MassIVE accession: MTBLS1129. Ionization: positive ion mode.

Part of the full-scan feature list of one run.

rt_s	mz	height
274	557.218	1.1e4
274	416.246	1.1e4
275	360.275	2.0e4
276	236.999	4.8e3
276	287.173	7.4e3
276	257.979	4.2e3
277	338.178	7.7e3
277	316.248	6.8e3
278	367.136	7.0e3
279	250.177	9.9e3
280	279.092	1.2e4
280	90.507	4.5e3
281	126.990	4.8e3
281	301.077	4.6e3
282	271.188	1.1e4
283	247.176	4.5e3
283	223.063	4.8e3
284	259.124	4.4e3
285	292.153	2.1e4
285	418.261	2.1e4
285	236.999	5.3e3
286	156.041	9.7e3
286	165.046	7.8e3
286	255.010	3.8e3
287	359.290	5.4e3
287	206.190	3.9e3
287	260.169	2.7e4
288	272.936	8.0e3
290	353.157	7.5e3
291	418.262	2.0e4
291	386.289	5.9e3
291	90.526	5.1e3
291	309.130	1.7e4
292	365.276	5.8e3
292	240.232	4.0e3
292	208.943	6.4e3
292	130.966	2.8e4
292	255.157	3.9e3
293	272.933	8.2e3
293	350.141	4.1e3
294	288.287	6.6e3
294	256.263	3.8e3
294	299.183	3.3e4
295	272.936	9.1e3
296	272.933	8.5e3
296	386.289	1.5e4
298	344.219	4.0e3
298	597.362	5.8e3
299	288.291	1.3e4
299	385.306	5.9e3
299	245.077	5.6e3
299	605.550	5.0e3
300	440.278	5.7e3
300	244.264	4.2e3
301	298.044	3.3e4
301	362.890	2.9e4
301	316.056	1.5e4
301	188.919	1.3e4
301	318.878	1.2e4
301	273.956	5.1e3
301	254.249	7.4e3
302	272.257	1.1e4
302	512.336	8.0e3
302	260.235	4.0e3
302	158.961	1.2e4
303	82.014	6.5e3
304	272.933	9.1e3
304	231.907	6.2e3
304	236.999	5.2e3
305	126.990	5.1e3
305	443.233	1.1e4
305	239.966	9.1e3
306	244.264	8.7e3
306	274.182	6.1e3
306	412.304	8.8e3
306	537.204	2.8e4
306	535.205	2.5e4
306	320.103	6.6e3
307	318.105	1.4e4
307	279.233	4.1e3
307	219.899	3.8e3
307	218.151	5.2e3
308	272.936	8.3e3
309	254.249	1.8e4
309	282.903	4.2e3
309	142.976	3.5e4
309	214.252	3.9e4
309	231.907	7.0e3
309	327.007	4.3e3
309	147.035	4.0e3
310	348.989	7.5e3
310	350.986	6.6e3
310	329.004	4.0e3
310	274.182	8.0e3
310	348.219	4.1e3
311	276.103	1.9e4
311	538.348	6.0e3
311	231.910	6.6e3
312	256.299	7.4e3
312	419.242	4.9e3
